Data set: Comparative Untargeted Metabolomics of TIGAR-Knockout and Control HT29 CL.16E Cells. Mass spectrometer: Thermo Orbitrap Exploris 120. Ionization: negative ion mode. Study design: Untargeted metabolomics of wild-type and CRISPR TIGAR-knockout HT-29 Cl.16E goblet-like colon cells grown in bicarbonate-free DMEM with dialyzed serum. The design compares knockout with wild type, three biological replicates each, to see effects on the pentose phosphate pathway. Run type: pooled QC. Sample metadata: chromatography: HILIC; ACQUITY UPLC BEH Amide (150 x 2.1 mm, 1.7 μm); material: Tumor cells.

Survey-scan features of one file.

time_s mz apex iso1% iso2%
103 1017.010 1.1e5 - -
103 898.489 2.1e5 - -
103 900.493 2.1e5 - -
103 481.322 1.7e5 - -
103 906.757 1.3e5 - -
103 928.667 1.3e5 - -
104 786.530 1.4e5 - -
104 733.996 1.2e5 - -
104 833.347 1.1e5 - -
104 802.553 3.7e5 53 -
104 770.254 1.7e5 - -
104 697.653 1.6e5 - -
104 489.490 1.4e5 - -
104 878.994 1.2e5 - -
104 844.551 5.9e5 - -
104 804.569 3.0e5 - -
104 801.540 2.4e5 - -
104 902.503 2.1e5 - -
104 698.660 2.1e5 - -
104 798.556 1.7e5 - -
104 490.489 1.2e5 - -
104 836.257 1.1e5 156 -
105 713.374 1.9e5 - -
105 907.346 1.6e5 - -
105 948.997 1.2e5 - -
105 757.400 1.2e5 - -
105 877.758 2.0e5 - -
105 932.504 1.7e5 - -
105 753.541 5.8e5 76 -
105 791.518 5.8e5 - -
105 800.537 4.9e5 - -
105 776.537 3.0e5 55 -
105 845.555 2.8e5 79 -
105 1033.016 1.9e5 - -
105 879.256 1.6e5 - -
105 933.998 1.5e5 - -
105 426.988 1.3e5 - -
106 854.500 3.6e5 - -
106 979.677 1.7e5 - -
106 781.009 1.4e5 - -
